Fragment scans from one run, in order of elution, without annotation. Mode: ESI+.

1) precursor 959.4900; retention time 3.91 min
m/z	norm. int. [%]
101.072	11
110.071	13
136.076	10
173.127	12
216.098	19
228.131	12
229.116	15
234.125	15
262.115	15
287.140	10
295.140	23
313.149	18
333.176	12
375.203	13
413.209	13
421.180	11
430.227	100
431.230	27

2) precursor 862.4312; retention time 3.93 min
m/z	norm. int. [%]
120.081	22
129.103	14
136.075	7
185.163	5
187.107	100
188.109	12
211.144	6
219.146	7
300.190	13
326.167	6
540.231	6
589.774	6
663.307	8
663.802	7
685.356	5
712.841	13
713.339	10
769.384	7

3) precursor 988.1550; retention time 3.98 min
m/z	norm. int. [%]
120.082	15
129.104	6
136.078	9
159.088	4
169.131	5
187.107	100
188.108	4
200.144	5
219.151	4
230.115	6
241.080	4
300.192	15
301.151	5
773.364	4
806.375	6
855.072	4
855.406	4
888.430	7

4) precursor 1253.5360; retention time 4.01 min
m/z	norm. int. [%]
159.091	96
201.086	30
260.191	51
272.118	28
274.100	47
345.156	38
375.224	35
387.149	100
388.149	39
585.356	44
601.276	30
630.253	70
714.349	40
715.355	27
740.910	31
741.394	37
793.314	27
822.418	34

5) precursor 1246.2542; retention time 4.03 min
m/z	norm. int. [%]
159.092	68
183.149	28
201.088	29
254.116	43
260.195	29
272.124	29
274.104	78
375.224	29
387.149	99
545.237	35
573.229	65
585.361	56
630.250	85
740.890	100
741.391	62
741.897	34
793.314	30
822.424	27

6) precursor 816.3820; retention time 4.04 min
m/z	norm. int. [%]
120.081	92
126.055	80
129.101	40
136.077	24
138.055	29
159.092	26
166.058	22
168.067	23
173.125	31
186.083	46
187.105	29
201.122	23
204.087	100
207.117	20
235.118	34
531.258	54
660.308	21
731.336	30

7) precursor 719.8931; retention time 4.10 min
m/z	norm. int. [%]
86.098	36
110.071	33
120.082	30
129.103	48
136.075	48
159.090	26
169.131	89
187.143	34
197.130	81
215.136	81
217.135	83
227.103	28
244.168	27
245.129	100
263.143	27
328.219	68
441.253	85
459.259	48

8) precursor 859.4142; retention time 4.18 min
m/z	norm. int. [%]
120.082	20
129.099	13
136.075	31
156.082	9
157.097	10
159.093	11
169.131	11
200.138	12
217.083	10
217.137	14
235.109	10
241.087	10
244.091	15
245.130	10
355.165	11
452.213	11
685.312	100
686.315	35

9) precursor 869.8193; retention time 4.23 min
m/z	norm. int. [%]
86.098	53
120.082	38
129.103	64
136.074	51
159.094	34
199.181	24
213.156	29
215.141	37
226.117	24
228.135	24
243.132	41
284.194	100
285.126	27
383.263	59
397.279	23
496.351	27
510.364	25
830.425	27

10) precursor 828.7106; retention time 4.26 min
m/z	norm. int. [%]
120.082	11
129.101	17
136.076	21
159.091	32
187.143	9
201.084	11
201.123	10
215.136	9
216.134	11
229.153	100
230.156	15
254.114	11
260.108	14
272.124	10
274.104	21
387.149	19
392.219	8
573.233	8

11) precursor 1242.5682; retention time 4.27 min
m/z	norm. int. [%]
159.090	14
216.133	6
226.116	5
229.153	100
230.156	6
272.123	6
274.101	11
387.152	22
392.218	20
393.215	6
515.289	5
573.230	6
574.239	5
630.255	20
793.309	7
1037.954	5
1047.464	5
1129.015	6

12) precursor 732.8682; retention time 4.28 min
m/z	norm. int. [%]
86.098	7
120.081	32
129.102	34
130.086	6
136.076	24
147.112	8
162.090	10
201.125	11
207.112	100
208.115	13
218.150	21
230.076	21
230.150	11
235.108	32
251.102	7
263.106	7
329.145	15
333.177	9

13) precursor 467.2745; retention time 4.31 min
m/z	norm. int. [%]
120.081	4
121.040	16
125.097	10
137.046	5
139.050	100
140.053	10
156.078	5
163.109	4
193.124	8
211.131	8
293.207	5
431.260	6
447.245	5
449.267	24
450.265	7
465.257	6
465.283	5
467.275	94

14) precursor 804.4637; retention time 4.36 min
m/z	norm. int. [%]
120.081	59
129.103	39
136.075	39
143.119	18
159.091	14
169.132	53
171.113	17
187.142	14
197.128	55
201.121	13
215.138	14
233.165	28
244.127	12
272.160	100
273.164	28
318.180	50
403.267	15
431.265	19

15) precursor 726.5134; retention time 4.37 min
m/z	norm. int. [%]
120.080	17
129.101	21
136.078	21
157.133	25
185.127	54
185.163	28
199.144	15
213.156	21
215.136	15
226.124	19
227.101	16
233.166	19
284.196	100
312.229	14
355.271	19
383.265	81
496.351	43
504.207	14

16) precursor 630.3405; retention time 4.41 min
m/z	norm. int. [%]
110.072	100
120.080	81
129.101	41
147.111	33
185.164	55
201.106	35
213.159	36
217.140	30
218.150	61
221.107	27
229.099	73
230.111	25
317.216	30
414.171	46
418.265	39
470.244	28
529.207	30
530.202	29

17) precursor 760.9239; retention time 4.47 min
m/z	norm. int. [%]
86.098	45
120.083	30
129.103	36
136.074	39
159.091	19
173.128	100
201.123	91
229.154	68
235.108	23
302.152	28
316.151	29
389.190	21
463.222	29
474.274	18
484.261	23
502.270	19
603.421	20
649.423	63

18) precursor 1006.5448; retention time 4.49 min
m/z	norm. int. [%]
229.118	18
344.145	100
345.145	19
415.219	24
443.212	69
512.235	22
562.285	16
590.280	63
591.282	18
611.302	22
703.365	46
704.367	16
758.371	25
772.385	22
790.397	23
871.456	45
872.458	20
889.466	19

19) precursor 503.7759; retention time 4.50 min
m/z	norm. int. [%]
120.081	26
141.102	7
159.113	18
173.131	8
183.114	11
187.107	23
187.147	9
199.146	7
201.123	100
202.126	12
215.100	16
217.155	9
229.117	36
233.162	10
330.179	12
344.144	64
345.155	10
443.214	10

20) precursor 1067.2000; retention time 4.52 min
m/z	norm. int. [%]
169.134	36
171.112	42
197.128	45
203.140	33
252.134	27
296.196	43
302.207	33
323.212	33
351.203	100
456.712	34
498.326	45
506.246	39
506.744	26
562.787	32
799.340	38
912.417	51
1011.485	91
1012.492	45

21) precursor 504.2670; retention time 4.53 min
m/z	norm. int. [%]
114.055	8
161.132	4
173.131	3
185.132	3
187.150	3
211.149	3
229.156	3
301.218	3
335.237	13
353.246	36
354.250	10
371.257	100
372.260	26
373.265	4
424.303	4

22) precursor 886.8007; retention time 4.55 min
m/z	norm. int. [%]
120.081	10
201.123	65
229.117	46
233.164	10
235.118	10
261.159	9
344.145	100
345.147	18
348.189	10
389.165	13
429.233	14
457.228	26
495.256	10
604.296	15
717.379	9
729.368	49
730.372	21
842.453	12

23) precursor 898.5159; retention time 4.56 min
m/z	norm. int. [%]
86.097	24
129.102	32
157.134	16
185.128	64
185.166	18
201.127	15
215.139	35
231.170	57
243.132	27
284.194	100
383.263	29
397.280	85
398.282	17
496.347	52
510.364	65
511.367	19
609.432	61
610.435	30

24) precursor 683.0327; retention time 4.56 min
m/z	norm. int. [%]
86.099	30
110.073	47
120.082	59
129.102	51
136.076	61
169.094	29
169.133	61
173.090	45
197.127	56
201.087	28
217.082	31
223.110	31
226.116	100
361.184	59
369.229	30
389.182	55
460.171	28
573.253	29

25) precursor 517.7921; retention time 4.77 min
m/z	norm. int. [%]
120.081	25
135.117	6
141.104	6
173.129	17
188.075	6
201.123	100
202.124	22
229.117	51
230.121	10
231.170	11
233.166	13
261.157	9
303.171	6
344.144	43
345.150	5
376.188	11
429.233	9
457.229	9

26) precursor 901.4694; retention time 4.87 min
m/z	norm. int. [%]
120.080	10
136.075	13
173.129	13
201.123	71
229.118	41
235.118	11
261.160	12
344.144	100
345.149	16
348.188	14
429.235	14
457.229	31
495.256	12
604.298	19
729.367	52
730.368	24
842.449	15
892.953	11

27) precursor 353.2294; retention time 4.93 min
m/z	norm. int. [%]
98.096	5
109.065	6
119.085	11
134.107	7
137.058	5
143.083	7
144.042	14
164.112	7
180.009	7
210.024	9
216.068	6
235.089	11
249.108	6
274.135	7
295.240	9
341.135	6
351.207	11
353.227	100

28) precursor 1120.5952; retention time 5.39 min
m/z	norm. int. [%]
110.070	24
120.081	27
129.102	36
136.075	32
138.056	24
159.091	27
187.107	100
188.110	19
201.124	22
204.085	39
209.094	26
219.110	15
242.148	15
243.153	13
244.093	15
245.075	18
298.137	29
316.148	14

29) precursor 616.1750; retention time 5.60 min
m/z	norm. int. [%]
498.147	4
555.163	4
556.161	2
557.161	46
558.166	19
559.169	4
614.178	6
616.174	100

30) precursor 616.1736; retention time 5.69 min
m/z	norm. int. [%]
140.069	3
189.164	2
335.176	2
451.130	2
494.259	2
498.173	2
529.244	3
543.160	2
556.177	3
557.160	50
557.253	2
558.164	14
559.174	4
575.290	3
601.266	2
614.177	5
614.392	2
616.175	100

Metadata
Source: Mus musculus
Acquired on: impact
Extract: methanol-water (1:1)
Material: caecum tissue
Health: healthy
Method: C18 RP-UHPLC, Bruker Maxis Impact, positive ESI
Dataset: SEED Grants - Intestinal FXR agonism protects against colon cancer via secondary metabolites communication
